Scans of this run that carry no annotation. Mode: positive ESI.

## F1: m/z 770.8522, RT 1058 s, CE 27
mz=226.950 int=1000
mz=362.923 int=212
mz=158.963 int=149
mz=294.937 int=64
mz=90.976 int=62
mz=430.911 int=62
mz=184.072 int=35

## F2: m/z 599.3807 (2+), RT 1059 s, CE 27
mz=133.085 int=1000
mz=89.059 int=887
mz=177.111 int=398
mz=199.124 int=183
mz=155.097 int=163
mz=599.384 int=159
mz=221.136 int=135
mz=87.043 int=135
mz=173.496 int=126
mz=148.838 int=113
mz=102.067 int=110
mz=148.849 int=110
mz=173.505 int=106
mz=80.054 int=104

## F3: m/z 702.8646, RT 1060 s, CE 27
mz=226.950 int=1000
mz=158.963 int=145
mz=362.923 int=115
mz=90.976 int=63
mz=294.936 int=37
mz=430.910 int=22

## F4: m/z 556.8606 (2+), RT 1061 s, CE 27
mz=226.950 int=1000
mz=216.921 int=968
mz=173.500 int=171
mz=158.963 int=169
mz=352.895 int=166
mz=133.085 int=93
mz=89.059 int=84
mz=90.976 int=72
mz=371.225 int=47
mz=80.947 int=45
mz=177.111 int=31
mz=198.955 int=30
mz=284.908 int=26

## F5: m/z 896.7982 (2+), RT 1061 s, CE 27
mz=420.882 int=1000
mz=599.499 int=975
mz=226.950 int=768
mz=352.895 int=716
mz=173.500 int=327
mz=362.923 int=297
mz=488.869 int=258
mz=216.921 int=248
mz=430.910 int=243
mz=556.857 int=124
mz=158.963 int=119
mz=217.001 int=77
mz=1318.915 int=70
mz=1423.145 int=69

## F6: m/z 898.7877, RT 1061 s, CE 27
mz=184.072 int=1000
mz=601.514 int=490
mz=226.950 int=276
mz=599.498 int=273
mz=354.893 int=119
mz=422.880 int=70
mz=362.924 int=62
mz=218.918 int=57
mz=90.976 int=52
mz=158.963 int=51
mz=406.402 int=51
mz=95.085 int=45
mz=121.100 int=43
mz=406.432 int=38

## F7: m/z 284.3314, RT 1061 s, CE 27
mz=284.329 int=1000
mz=147.997 int=19
mz=80.947 int=12
mz=89.059 int=8
mz=95.085 int=7
mz=194.783 int=7
mz=78.032 int=7
mz=197.770 int=6
mz=83.102 int=6
mz=240.950 int=6
mz=121.837 int=6

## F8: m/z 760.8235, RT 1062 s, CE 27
mz=184.072 int=1000
mz=226.950 int=301
mz=216.921 int=150
mz=352.895 int=78
mz=158.963 int=51
mz=185.075 int=37
mz=420.882 int=29
mz=362.924 int=27
mz=86.096 int=24
mz=90.976 int=20

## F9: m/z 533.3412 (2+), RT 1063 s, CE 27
mz=133.085 int=1000
mz=89.059 int=889
mz=177.111 int=349
mz=173.501 int=207
mz=199.124 int=178
mz=124.080 int=141
mz=221.137 int=133
mz=102.067 int=126
mz=87.044 int=115
mz=155.098 int=112
mz=80.054 int=84
mz=1061.414 int=54
mz=176.502 int=46
mz=737.628 int=46

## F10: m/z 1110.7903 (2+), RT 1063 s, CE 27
mz=430.911 int=1000
mz=362.923 int=582
mz=226.950 int=549
mz=173.498 int=489
mz=498.898 int=238
mz=566.886 int=149
mz=158.963 int=116
mz=1826.793 int=91
mz=1591.182 int=91
mz=1672.538 int=91
mz=407.548 int=88
mz=1618.332 int=87
mz=1737.610 int=83
mz=1715.307 int=82

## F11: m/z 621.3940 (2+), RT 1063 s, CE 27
mz=133.085 int=1000
mz=89.059 int=838
mz=173.502 int=761
mz=177.111 int=358
mz=221.137 int=159
mz=199.123 int=135
mz=155.098 int=126
mz=80.054 int=126
mz=239.083 int=101
mz=102.067 int=97
mz=1107.356 int=95
mz=131.069 int=89
mz=852.497 int=89
mz=95.165 int=88

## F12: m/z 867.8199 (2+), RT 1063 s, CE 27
mz=226.950 int=1000
mz=158.963 int=555
mz=148.849 int=388
mz=90.976 int=359
mz=173.497 int=268
mz=430.911 int=249
mz=148.839 int=224
mz=362.923 int=190
mz=420.882 int=188
mz=148.870 int=169
mz=173.504 int=165
mz=148.828 int=165
mz=864.833 int=154
mz=287.027 int=153

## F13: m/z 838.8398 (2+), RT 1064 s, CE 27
mz=226.950 int=1000
mz=362.924 int=872
mz=430.910 int=744
mz=294.937 int=157
mz=158.963 int=113
mz=498.897 int=112
mz=173.505 int=87
mz=173.495 int=66
mz=566.881 int=40
mz=90.976 int=33
mz=362.950 int=32
mz=430.944 int=32

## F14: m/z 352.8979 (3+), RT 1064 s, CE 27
mz=80.947 int=1000
mz=90.976 int=950
mz=158.963 int=799
mz=237.110 int=744
mz=173.498 int=414
mz=216.921 int=403
mz=209.116 int=216
mz=226.950 int=183
mz=293.173 int=126
mz=255.121 int=115
mz=293.209 int=98
mz=335.292 int=81
mz=217.080 int=80
mz=148.934 int=63

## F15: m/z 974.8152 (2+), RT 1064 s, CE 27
mz=430.910 int=1000
mz=362.924 int=716
mz=226.950 int=614
mz=173.499 int=348
mz=498.899 int=169
mz=566.883 int=121
mz=294.936 int=84
mz=158.962 int=84
mz=90.976 int=66
mz=406.012 int=49
mz=1703.192 int=40
mz=634.878 int=38
mz=1170.134 int=38
mz=1541.225 int=37

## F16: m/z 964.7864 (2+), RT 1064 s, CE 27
mz=420.881 int=1000
mz=352.895 int=747
mz=226.950 int=574
mz=173.504 int=365
mz=430.912 int=343
mz=362.924 int=298
mz=488.870 int=260
mz=216.921 int=250
mz=556.856 int=179
mz=173.495 int=150
mz=624.842 int=109
mz=381.157 int=99
mz=411.830 int=99
mz=244.353 int=96

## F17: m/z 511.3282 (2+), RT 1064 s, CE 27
mz=89.059 int=1000
mz=133.085 int=994
mz=173.498 int=565
mz=177.111 int=488
mz=102.067 int=210
mz=199.124 int=171
mz=87.043 int=163
mz=155.098 int=155
mz=221.136 int=123
mz=124.079 int=113
mz=173.507 int=81
mz=405.897 int=66
mz=96.331 int=61
mz=422.540 int=61

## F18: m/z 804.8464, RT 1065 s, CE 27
mz=226.950 int=1000
mz=621.481 int=656
mz=158.963 int=340
mz=184.072 int=339
mz=362.924 int=335
mz=146.980 int=322
mz=430.911 int=252
mz=599.499 int=182
mz=90.976 int=169
mz=86.096 int=132
mz=745.471 int=127
mz=294.937 int=99
mz=407.877 int=83
mz=407.847 int=80

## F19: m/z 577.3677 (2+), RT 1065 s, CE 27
mz=133.085 int=1000
mz=89.059 int=824
mz=177.111 int=501
mz=173.497 int=423
mz=221.137 int=279
mz=173.506 int=181
mz=102.067 int=159
mz=124.080 int=136
mz=199.124 int=121
mz=155.098 int=118
mz=87.043 int=110
mz=236.986 int=86
mz=1117.158 int=83
mz=131.069 int=79

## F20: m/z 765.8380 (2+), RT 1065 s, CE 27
mz=226.950 int=1000
mz=173.504 int=411
mz=420.882 int=333
mz=362.924 int=329
mz=158.963 int=308
mz=90.976 int=272
mz=173.495 int=187
mz=352.895 int=169
mz=408.465 int=162
mz=430.910 int=152
mz=505.260 int=135
mz=1033.634 int=116
mz=185.874 int=113
mz=149.324 int=112

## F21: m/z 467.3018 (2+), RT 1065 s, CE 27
mz=133.085 int=1000
mz=89.059 int=952
mz=177.111 int=427
mz=173.498 int=195
mz=102.067 int=159
mz=80.054 int=151
mz=124.080 int=150
mz=221.137 int=139
mz=155.098 int=112
mz=199.124 int=91
mz=173.506 int=81
mz=87.043 int=80
mz=146.093 int=75
mz=107.575 int=55

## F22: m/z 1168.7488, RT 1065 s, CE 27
mz=226.949 int=1000
mz=420.882 int=783
mz=148.842 int=696
mz=352.895 int=691
mz=430.912 int=439
mz=488.870 int=399
mz=148.853 int=373
mz=148.832 int=330
mz=113.981 int=312
mz=216.921 int=302
mz=362.923 int=300
mz=90.976 int=296
mz=454.973 int=295
mz=510.613 int=295

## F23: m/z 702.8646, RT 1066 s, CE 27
mz=226.950 int=1000
mz=362.923 int=130
mz=158.963 int=120
mz=90.976 int=60
mz=294.936 int=39
mz=430.911 int=28

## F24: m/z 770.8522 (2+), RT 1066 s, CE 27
mz=226.950 int=1000
mz=362.923 int=501
mz=430.910 int=311
mz=158.963 int=93
mz=294.936 int=88
mz=90.976 int=43
mz=184.072 int=37
mz=498.897 int=33

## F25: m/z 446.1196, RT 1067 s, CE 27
mz=360.026 int=1000
mz=359.025 int=345
mz=91.057 int=303
mz=149.044 int=181
mz=167.054 int=161
mz=342.015 int=149
mz=89.059 int=83
mz=325.984 int=70
mz=225.041 int=68
mz=343.995 int=66
mz=341.015 int=52
mz=133.085 int=42
mz=324.983 int=41
mz=150.043 int=36

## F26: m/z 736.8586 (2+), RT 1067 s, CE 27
mz=226.950 int=1000
mz=362.924 int=427
mz=430.911 int=405
mz=158.963 int=360
mz=90.976 int=267
mz=498.898 int=143
mz=173.499 int=136
mz=148.843 int=128
mz=148.854 int=72
mz=148.865 int=70
mz=566.885 int=63
mz=148.833 int=56
mz=97.015 int=53
mz=77.068 int=52

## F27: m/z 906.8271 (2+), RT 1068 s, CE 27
mz=226.950 int=1000
mz=362.923 int=870
mz=430.910 int=801
mz=498.897 int=145
mz=173.499 int=124
mz=294.936 int=118
mz=158.963 int=113
mz=90.976 int=75
mz=566.884 int=64
mz=362.949 int=26
mz=634.872 int=25
mz=1695.696 int=22
mz=1212.465 int=21
mz=1206.258 int=21

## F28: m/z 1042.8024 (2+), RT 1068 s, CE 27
mz=430.910 int=1000
mz=362.923 int=667
mz=226.950 int=579
mz=173.500 int=342
mz=498.897 int=335
mz=566.884 int=186
mz=158.962 int=108
mz=634.873 int=62
mz=294.937 int=57
mz=406.418 int=56
mz=406.448 int=42
mz=90.976 int=40
mz=1654.449 int=40
mz=505.134 int=36

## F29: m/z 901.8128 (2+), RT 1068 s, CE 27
mz=602.518 int=1000
mz=226.950 int=902
mz=173.504 int=674
mz=604.533 int=548
mz=601.513 int=517
mz=158.963 int=484
mz=173.495 int=328
mz=90.976 int=289
mz=362.924 int=268
mz=184.072 int=245
mz=603.528 int=237
mz=430.911 int=193
mz=1728.130 int=188
mz=1708.965 int=161

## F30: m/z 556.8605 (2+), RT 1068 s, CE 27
mz=226.950 int=1000
mz=216.921 int=904
mz=158.963 int=144
mz=352.895 int=119
mz=173.504 int=117
mz=133.085 int=79
mz=89.059 int=70
mz=371.225 int=68
mz=173.495 int=59
mz=90.976 int=54
mz=80.947 int=50
mz=177.111 int=34
mz=198.954 int=33
mz=76.377 int=23

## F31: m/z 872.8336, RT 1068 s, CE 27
mz=184.072 int=1000
mz=226.950 int=200
mz=575.498 int=101
mz=362.923 int=84
mz=158.963 int=74
mz=90.976 int=68
mz=430.910 int=65
mz=599.499 int=45
mz=86.096 int=43
mz=133.085 int=21
mz=185.075 int=20

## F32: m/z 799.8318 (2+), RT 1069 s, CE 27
mz=173.502 int=1000
mz=226.950 int=895
mz=184.072 int=398
mz=158.963 int=393
mz=90.976 int=255
mz=362.924 int=237
mz=430.911 int=224
mz=420.882 int=168
mz=352.894 int=126
mz=556.854 int=124
mz=405.890 int=124
mz=624.844 int=112
mz=294.936 int=106
mz=87.887 int=96

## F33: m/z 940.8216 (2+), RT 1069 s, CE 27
mz=226.950 int=1000
mz=158.963 int=581
mz=362.923 int=409
mz=430.911 int=406
mz=173.498 int=292
mz=90.976 int=240
mz=148.848 int=194
mz=148.836 int=161
mz=148.827 int=123
mz=745.471 int=121
mz=148.858 int=114
mz=148.867 int=107
mz=199.888 int=104
mz=96.049 int=98

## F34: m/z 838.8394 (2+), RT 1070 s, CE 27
mz=226.950 int=1000
mz=362.923 int=861
mz=430.910 int=760
mz=294.936 int=148
mz=173.498 int=134
mz=158.963 int=120
mz=498.897 int=114
mz=90.976 int=61
mz=566.885 int=48

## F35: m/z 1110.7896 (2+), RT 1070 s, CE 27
mz=430.910 int=1000
mz=362.923 int=471
mz=226.950 int=451
mz=498.898 int=277
mz=173.503 int=252
mz=566.886 int=203
mz=634.869 int=82
mz=158.963 int=69
mz=294.937 int=68
mz=173.494 int=64
mz=1912.392 int=55
mz=406.912 int=55
mz=702.860 int=52
mz=1132.200 int=52

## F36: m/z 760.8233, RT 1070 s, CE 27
mz=184.072 int=1000
mz=226.950 int=216
mz=216.921 int=126
mz=352.895 int=74
mz=185.076 int=40
mz=86.096 int=32
mz=158.963 int=28
mz=420.881 int=22

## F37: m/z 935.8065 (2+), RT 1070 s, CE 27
mz=173.499 int=1000
mz=226.950 int=899
mz=158.963 int=246
mz=935.802 int=195
mz=362.925 int=180
mz=90.976 int=142
mz=406.514 int=126
mz=406.569 int=125
mz=342.900 int=117
mz=1664.225 int=117
mz=1747.124 int=117
mz=1696.621 int=116
mz=536.442 int=113
mz=206.067 int=112

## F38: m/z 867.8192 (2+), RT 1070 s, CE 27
mz=226.950 int=1000
mz=173.504 int=418
mz=362.924 int=333
mz=158.963 int=324
mz=90.976 int=268
mz=173.495 int=253
mz=408.333 int=174
mz=1028.973 int=148
mz=624.843 int=133
mz=352.896 int=130
mz=420.882 int=126
mz=760.820 int=122
mz=996.852 int=120
mz=430.908 int=120

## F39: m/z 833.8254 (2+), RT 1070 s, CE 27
mz=173.499 int=1000
mz=226.950 int=958
mz=158.963 int=344
mz=90.976 int=260
mz=420.883 int=221
mz=362.924 int=176
mz=430.911 int=176
mz=184.072 int=122
mz=792.639 int=106
mz=406.031 int=105
mz=114.027 int=104
mz=406.062 int=99
mz=643.497 int=98
mz=282.419 int=90

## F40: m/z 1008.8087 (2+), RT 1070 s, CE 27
mz=226.949 int=1000
mz=173.502 int=643
mz=158.963 int=579
mz=362.923 int=384
mz=430.911 int=364
mz=90.976 int=297
mz=408.132 int=152
mz=1755.397 int=142
mz=503.987 int=138
mz=1337.542 int=131
mz=408.159 int=120
mz=223.331 int=118
mz=245.681 int=116
mz=833.770 int=116

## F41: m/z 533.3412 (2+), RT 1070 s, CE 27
mz=133.085 int=1000
mz=89.059 int=938
mz=173.502 int=756
mz=177.111 int=348
mz=199.124 int=178
mz=221.137 int=174
mz=155.098 int=127
mz=124.080 int=112
mz=102.067 int=107
mz=87.044 int=96
mz=131.069 int=90
mz=581.479 int=74
mz=372.976 int=73
mz=405.861 int=71

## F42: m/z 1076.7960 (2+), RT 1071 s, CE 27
mz=173.499 int=1000
mz=226.950 int=842
mz=158.963 int=274
mz=362.924 int=221
mz=430.911 int=210
mz=421.976 int=119
mz=1312.305 int=118
mz=1727.915 int=117
mz=406.386 int=115
mz=200.527 int=102
mz=1978.948 int=98
mz=506.296 int=98
mz=465.035 int=92
mz=255.279 int=90

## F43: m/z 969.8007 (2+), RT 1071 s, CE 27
mz=226.950 int=1000
mz=148.845 int=373
mz=158.963 int=364
mz=148.857 int=246
mz=173.496 int=233
mz=90.976 int=190
mz=148.835 int=169
mz=1070.340 int=150
mz=315.481 int=143
mz=148.865 int=138
mz=760.814 int=134
mz=429.402 int=132
mz=126.249 int=120
mz=777.520 int=120

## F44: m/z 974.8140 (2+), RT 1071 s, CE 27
mz=430.910 int=1000
mz=362.923 int=764
mz=226.950 int=673
mz=498.898 int=169
mz=294.936 int=114
mz=566.884 int=109
mz=158.963 int=93
mz=173.503 int=61
mz=634.867 int=31
mz=90.976 int=30
mz=152.123 int=24
mz=156.632 int=21
mz=763.764 int=21

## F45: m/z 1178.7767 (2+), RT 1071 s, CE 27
mz=430.911 int=1000
mz=362.923 int=566
mz=226.950 int=494
mz=498.897 int=429
mz=173.504 int=418
mz=566.884 int=360
mz=173.495 int=305
mz=158.963 int=139
mz=634.871 int=121
mz=702.854 int=111
mz=86.751 int=73
mz=406.131 int=73
mz=430.860 int=72
mz=1390.316 int=70

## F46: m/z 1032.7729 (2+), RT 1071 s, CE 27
mz=173.502 int=1000
mz=420.882 int=803
mz=352.895 int=465
mz=226.950 int=430
mz=488.870 int=417
mz=362.924 int=405
mz=430.911 int=340
mz=556.856 int=244
mz=158.963 int=203
mz=406.879 int=173
mz=624.842 int=158
mz=406.850 int=150
mz=1015.009 int=150
mz=216.921 int=148

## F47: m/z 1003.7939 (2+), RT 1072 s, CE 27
mz=173.500 int=1000
mz=226.950 int=715
mz=158.963 int=320
mz=362.923 int=167
mz=90.976 int=138
mz=277.189 int=117
mz=420.885 int=112
mz=245.268 int=111
mz=485.645 int=100
mz=208.181 int=99
mz=341.608 int=98
mz=162.328 int=93
mz=88.224 int=93
mz=124.618 int=92

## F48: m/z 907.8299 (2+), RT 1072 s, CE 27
mz=226.950 int=1000
mz=173.500 int=713
mz=362.923 int=557
mz=430.911 int=470
mz=431.914 int=295
mz=363.927 int=234
mz=227.953 int=215
mz=90.976 int=189
mz=158.963 int=181
mz=498.900 int=100
mz=1753.146 int=95
mz=625.517 int=94
mz=683.482 int=93
mz=407.152 int=92

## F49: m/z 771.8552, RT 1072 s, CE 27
mz=226.950 int=1000
mz=227.953 int=289
mz=158.963 int=255
mz=362.924 int=193
mz=184.072 int=188
mz=90.976 int=126
mz=363.927 int=109
mz=89.059 int=60
mz=430.912 int=60
mz=431.914 int=51
mz=294.938 int=45
mz=409.679 int=43
mz=133.085 int=35
mz=218.188 int=34

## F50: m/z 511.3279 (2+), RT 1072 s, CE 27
mz=133.085 int=1000
mz=173.502 int=909
mz=89.059 int=847
mz=177.111 int=404
mz=102.067 int=233
mz=221.136 int=181
mz=124.080 int=166
mz=199.124 int=146
mz=80.054 int=125
mz=429.004 int=91
mz=405.757 int=87
mz=749.891 int=78
mz=155.098 int=78
mz=317.530 int=74

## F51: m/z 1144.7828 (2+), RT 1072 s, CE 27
mz=226.950 int=1000
mz=173.504 int=875
mz=173.495 int=419
mz=158.963 int=316
mz=362.925 int=258
mz=406.722 int=228
mz=406.764 int=212
mz=406.796 int=177
mz=84.419 int=143
mz=1167.768 int=142
mz=1453.143 int=141
mz=841.971 int=139
mz=76.796 int=138
mz=566.890 int=137

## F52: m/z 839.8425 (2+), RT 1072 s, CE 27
mz=226.950 int=1000
mz=362.923 int=672
mz=430.910 int=456
mz=173.496 int=415
mz=431.913 int=351
mz=173.506 int=302
mz=363.928 int=274
mz=158.963 int=226
mz=227.953 int=196
mz=90.976 int=150
mz=498.896 int=87
mz=294.937 int=86
mz=406.115 int=77
mz=163.197 int=77

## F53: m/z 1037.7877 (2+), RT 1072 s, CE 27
mz=173.497 int=1000
mz=226.949 int=564
mz=158.963 int=267
mz=173.506 int=221
mz=90.976 int=182
mz=430.909 int=175
mz=406.172 int=157
mz=406.059 int=148
mz=362.924 int=143
mz=1628.312 int=134
mz=773.997 int=130
mz=1080.171 int=120
mz=103.032 int=114
mz=480.328 int=113

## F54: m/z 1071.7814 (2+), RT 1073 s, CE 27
mz=226.949 int=1000
mz=173.502 int=523
mz=148.841 int=509
mz=158.963 int=345
mz=148.852 int=333
mz=924.289 int=229
mz=536.643 int=221
mz=430.911 int=217
mz=903.702 int=203
mz=90.976 int=200
mz=95.203 int=198
mz=542.480 int=194
mz=172.689 int=192
mz=380.993 int=188

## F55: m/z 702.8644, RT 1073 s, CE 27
mz=226.950 int=1000
mz=158.963 int=144
mz=362.923 int=132
mz=90.976 int=64
mz=294.937 int=33
mz=430.910 int=31

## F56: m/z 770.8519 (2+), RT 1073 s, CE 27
mz=226.950 int=1000
mz=362.923 int=532
mz=430.910 int=322
mz=158.963 int=103
mz=294.936 int=95
mz=90.976 int=51
mz=173.504 int=36
mz=498.897 int=34
mz=184.072 int=25

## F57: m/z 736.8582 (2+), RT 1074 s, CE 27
mz=226.950 int=1000
mz=430.910 int=401
mz=362.923 int=385
mz=158.963 int=312
mz=90.976 int=204
mz=498.897 int=137
mz=173.504 int=96
mz=294.937 int=76
mz=173.495 int=55
mz=566.883 int=44
mz=213.695 int=34
mz=1295.246 int=33
mz=1130.475 int=32
mz=268.855 int=31

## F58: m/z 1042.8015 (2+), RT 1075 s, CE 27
mz=430.910 int=1000
mz=362.924 int=640
mz=226.950 int=594
mz=173.500 int=324
mz=498.898 int=297
mz=566.884 int=177
mz=158.963 int=91
mz=294.937 int=80
mz=90.976 int=59
mz=634.873 int=46
mz=1996.072 int=31
mz=94.280 int=29
mz=796.324 int=28
mz=1064.135 int=28

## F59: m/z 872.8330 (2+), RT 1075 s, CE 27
mz=184.072 int=1000
mz=226.950 int=562
mz=575.499 int=350
mz=158.963 int=209
mz=430.911 int=191
mz=599.500 int=163
mz=362.923 int=159
mz=90.976 int=113
mz=804.549 int=83
mz=566.887 int=72
mz=498.899 int=65
mz=173.497 int=53
mz=745.471 int=49
mz=464.807 int=45

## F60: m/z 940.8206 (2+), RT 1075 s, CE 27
mz=226.950 int=1000
mz=158.963 int=319
mz=430.911 int=307
mz=173.498 int=297
mz=362.924 int=265
mz=90.976 int=153
mz=498.898 int=112
mz=566.885 int=104
mz=173.507 int=102
mz=804.549 int=65
mz=294.937 int=63
mz=838.301 int=51
mz=246.190 int=49
mz=396.296 int=48

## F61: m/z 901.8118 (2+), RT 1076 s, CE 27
mz=226.950 int=1000
mz=173.497 int=897
mz=602.519 int=790
mz=604.535 int=356
mz=184.072 int=354
mz=173.506 int=352
mz=158.963 int=295
mz=362.924 int=287
mz=603.531 int=262
mz=601.516 int=209
mz=430.911 int=170
mz=1055.442 int=151
mz=406.417 int=147
mz=406.456 int=146

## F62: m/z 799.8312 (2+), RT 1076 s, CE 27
mz=226.950 int=1000
mz=158.963 int=494
mz=184.072 int=389
mz=173.499 int=368
mz=90.976 int=335
mz=420.881 int=252
mz=362.923 int=222
mz=430.911 int=220
mz=148.846 int=186
mz=352.896 int=176
mz=148.836 int=175
mz=488.867 int=152
mz=148.858 int=136
mz=283.813 int=115

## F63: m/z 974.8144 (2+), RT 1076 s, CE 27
mz=430.910 int=1000
mz=362.924 int=854
mz=226.950 int=722
mz=498.898 int=245
mz=173.498 int=161
mz=294.937 int=139
mz=566.885 int=133
mz=158.963 int=108
mz=90.976 int=97
mz=634.871 int=40
mz=173.507 int=31
mz=795.635 int=28
mz=406.102 int=24
mz=953.046 int=22

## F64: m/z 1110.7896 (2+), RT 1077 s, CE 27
mz=430.910 int=1000
mz=362.923 int=583
mz=226.950 int=532
mz=498.898 int=306
mz=566.884 int=288
mz=173.504 int=177
mz=158.963 int=142
mz=173.495 int=115
mz=634.874 int=81
mz=702.861 int=57
mz=804.375 int=48
mz=1137.328 int=46
mz=406.833 int=44
mz=1950.204 int=39

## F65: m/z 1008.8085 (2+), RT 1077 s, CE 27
mz=226.950 int=1000
mz=173.498 int=749
mz=158.963 int=327
mz=430.912 int=296
mz=90.976 int=247
mz=362.924 int=208
mz=498.898 int=143
mz=702.860 int=121
mz=406.422 int=105
mz=629.208 int=100
mz=608.212 int=96
mz=406.386 int=96
mz=1828.277 int=92
mz=173.331 int=88

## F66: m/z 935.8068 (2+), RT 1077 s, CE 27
mz=173.497 int=1000
mz=226.950 int=591
mz=173.507 int=292
mz=158.963 int=238
mz=362.925 int=167
mz=406.044 int=120
mz=430.909 int=116
mz=1299.051 int=115
mz=1155.781 int=115
mz=125.211 int=101
mz=241.867 int=99
mz=525.092 int=96
mz=220.655 int=94
mz=133.544 int=90

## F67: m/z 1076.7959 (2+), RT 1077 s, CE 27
mz=226.950 int=1000
mz=173.504 int=448
mz=158.963 int=399
mz=430.911 int=238
mz=173.495 int=228
mz=362.925 int=225
mz=90.976 int=166
mz=407.202 int=143
mz=407.171 int=118
mz=326.218 int=101
mz=596.970 int=99
mz=680.558 int=98
mz=376.296 int=98
mz=900.556 int=94

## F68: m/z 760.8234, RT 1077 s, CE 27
mz=184.072 int=1000
mz=226.950 int=150
mz=216.921 int=101
mz=352.895 int=53
mz=185.076 int=41
mz=86.096 int=33
mz=420.883 int=25
mz=124.999 int=20

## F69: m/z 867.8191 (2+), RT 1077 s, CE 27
mz=226.950 int=1000
mz=158.963 int=419
mz=90.976 int=264
mz=173.504 int=237
mz=362.924 int=209
mz=420.882 int=203
mz=173.496 int=186
mz=409.845 int=139
mz=1696.602 int=135
mz=646.887 int=129
mz=646.955 int=125
mz=556.857 int=123
mz=113.075 int=123
mz=777.128 int=123

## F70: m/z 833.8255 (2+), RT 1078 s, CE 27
mz=226.950 int=1000
mz=173.498 int=379
mz=158.963 int=327
mz=90.976 int=200
mz=362.926 int=178
mz=430.910 int=169
mz=184.072 int=119
mz=352.895 int=119
mz=420.879 int=109
mz=619.623 int=106
mz=431.745 int=104
mz=250.317 int=100
mz=175.094 int=98
mz=129.908 int=97

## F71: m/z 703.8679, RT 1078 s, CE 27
mz=226.950 int=1000
mz=184.072 int=394
mz=227.953 int=336
mz=158.963 int=152
mz=362.923 int=129
mz=90.976 int=116
mz=363.927 int=68
mz=89.059 int=39
mz=430.912 int=37
mz=188.231 int=31
mz=405.966 int=31
mz=93.056 int=30
mz=390.982 int=29
mz=306.187 int=28

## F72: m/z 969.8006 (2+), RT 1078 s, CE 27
mz=173.501 int=1000
mz=226.950 int=481
mz=430.913 int=172
mz=158.964 int=137
mz=406.212 int=114
mz=1256.145 int=107
mz=406.278 int=106
mz=1823.406 int=104
mz=362.925 int=100
mz=90.976 int=100
mz=844.259 int=89
mz=79.078 int=87
mz=1107.942 int=86
mz=406.248 int=85

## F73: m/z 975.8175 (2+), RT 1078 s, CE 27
mz=226.950 int=1000
mz=362.924 int=572
mz=430.909 int=553
mz=431.913 int=417
mz=158.963 int=390
mz=363.927 int=295
mz=173.498 int=279
mz=148.847 int=215
mz=90.976 int=176
mz=148.835 int=173
mz=148.858 int=150
mz=1691.023 int=123
mz=736.397 int=115
mz=148.827 int=113

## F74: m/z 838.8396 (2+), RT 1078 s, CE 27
mz=226.950 int=1000
mz=362.923 int=858
mz=430.910 int=739
mz=294.937 int=131
mz=158.963 int=118
mz=498.897 int=114
mz=90.976 int=70
mz=173.497 int=69
mz=566.885 int=53
mz=173.506 int=30

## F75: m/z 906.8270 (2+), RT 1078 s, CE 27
mz=226.950 int=1000
mz=362.924 int=916
mz=430.910 int=795
mz=498.897 int=180
mz=173.503 int=132
mz=158.963 int=129
mz=294.937 int=99
mz=90.976 int=65
mz=566.885 int=53
mz=173.494 int=36
mz=634.872 int=30

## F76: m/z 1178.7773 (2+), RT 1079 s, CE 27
mz=430.911 int=1000
mz=226.950 int=675
mz=173.499 int=611
mz=362.924 int=601
mz=498.899 int=567
mz=566.885 int=553
mz=634.874 int=191
mz=158.963 int=154
mz=702.860 int=140
mz=90.976 int=114
mz=1243.645 int=95
mz=406.791 int=76
mz=114.611 int=73
mz=95.816 int=72

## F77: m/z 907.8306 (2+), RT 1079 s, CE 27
mz=226.950 int=1000
mz=362.923 int=692
mz=173.498 int=625
mz=430.910 int=425
mz=431.913 int=401
mz=158.963 int=253
mz=227.954 int=235
mz=363.927 int=212
mz=90.976 int=126
mz=406.632 int=93
mz=336.023 int=82
mz=595.719 int=78
mz=172.402 int=77
mz=191.886 int=76

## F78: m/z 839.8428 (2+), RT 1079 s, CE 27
mz=226.950 int=1000
mz=173.499 int=701
mz=362.924 int=488
mz=430.911 int=304
mz=431.913 int=235
mz=363.927 int=205
mz=158.963 int=201
mz=227.953 int=193
mz=90.976 int=127
mz=184.072 int=115
mz=294.936 int=86
mz=405.741 int=58
mz=1434.133 int=58
mz=349.327 int=57

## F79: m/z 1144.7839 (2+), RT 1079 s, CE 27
mz=226.950 int=1000
mz=173.496 int=820
mz=173.505 int=568
mz=158.963 int=379
mz=430.910 int=269
mz=362.924 int=227
mz=90.976 int=225
mz=406.467 int=197
mz=566.882 int=181
mz=406.497 int=163
mz=1567.070 int=151
mz=291.168 int=146
mz=141.915 int=134
mz=371.988 int=134

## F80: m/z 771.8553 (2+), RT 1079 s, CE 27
mz=226.950 int=1000
mz=173.499 int=445
mz=362.924 int=381
mz=227.953 int=242
mz=430.910 int=238
mz=158.963 int=193
mz=363.927 int=193
mz=184.073 int=144
mz=431.915 int=134
mz=90.976 int=100
mz=406.181 int=74
mz=1229.197 int=61
mz=295.941 int=56
mz=89.059 int=52

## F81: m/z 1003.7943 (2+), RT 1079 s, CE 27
mz=173.500 int=1000
mz=226.950 int=500
mz=158.963 int=224
mz=1755.194 int=105
mz=406.223 int=95
mz=729.165 int=87
mz=255.708 int=86
mz=1830.470 int=84
mz=90.976 int=84
mz=406.184 int=81
mz=550.497 int=80
mz=180.901 int=76
mz=91.122 int=74
mz=255.231 int=74

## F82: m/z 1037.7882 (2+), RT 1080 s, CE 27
mz=173.502 int=1000
mz=226.950 int=352
mz=158.963 int=195
mz=406.336 int=128
mz=1737.537 int=127
mz=362.924 int=111
mz=706.773 int=106
mz=1899.893 int=101
mz=197.188 int=98
mz=355.193 int=96
mz=406.266 int=95
mz=90.976 int=95
mz=523.519 int=95
mz=92.075 int=91

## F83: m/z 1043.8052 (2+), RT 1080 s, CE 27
mz=226.950 int=1000
mz=173.502 int=972
mz=430.910 int=578
mz=362.924 int=538
mz=431.915 int=366
mz=158.963 int=263
mz=1696.726 int=177
mz=90.976 int=166
mz=407.861 int=160
mz=309.765 int=153
mz=407.895 int=149
mz=1495.924 int=149
mz=499.900 int=145
mz=486.347 int=144

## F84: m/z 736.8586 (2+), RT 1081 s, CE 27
mz=226.950 int=1000
mz=430.911 int=432
mz=362.924 int=358
mz=158.963 int=323
mz=173.503 int=219
mz=90.976 int=182
mz=464.806 int=116
mz=294.937 int=68
mz=173.493 int=63
mz=566.886 int=54
mz=498.896 int=53
mz=407.197 int=43
mz=407.265 int=41
mz=396.820 int=40

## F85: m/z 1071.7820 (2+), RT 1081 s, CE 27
mz=173.502 int=1000
mz=226.950 int=350
mz=158.963 int=155
mz=405.910 int=98
mz=1941.391 int=97
mz=1777.814 int=93
mz=954.524 int=92
mz=860.435 int=84
mz=670.020 int=84
mz=1427.403 int=83
mz=698.354 int=80
mz=1326.257 int=79
mz=1088.121 int=78
mz=90.976 int=78

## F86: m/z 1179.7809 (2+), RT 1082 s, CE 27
mz=173.500 int=1000
mz=226.950 int=367
mz=430.911 int=307
mz=362.925 int=146
mz=406.650 int=144
mz=406.541 int=135
mz=406.582 int=130
mz=1591.130 int=124
mz=406.619 int=118
mz=979.452 int=109
mz=635.877 int=103
mz=1954.477 int=102
mz=1054.166 int=98
mz=437.048 int=98

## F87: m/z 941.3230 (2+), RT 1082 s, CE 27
mz=226.950 int=1000
mz=173.502 int=468
mz=158.963 int=275
mz=362.924 int=271
mz=430.911 int=258
mz=90.976 int=232
mz=498.898 int=124
mz=566.884 int=95
mz=702.855 int=60
mz=1371.369 int=53
mz=913.148 int=52
mz=1147.601 int=51
mz=496.552 int=50
mz=277.179 int=49

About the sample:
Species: Helicoverpa armigera
Instrument: Thermo Fusion Tribrid Orbitrap
Method: positive mode
Time: late response (48 h)
Material: whole larvae
Medium: artificial diet
Treatment: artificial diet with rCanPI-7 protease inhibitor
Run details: sample source: Late
Study: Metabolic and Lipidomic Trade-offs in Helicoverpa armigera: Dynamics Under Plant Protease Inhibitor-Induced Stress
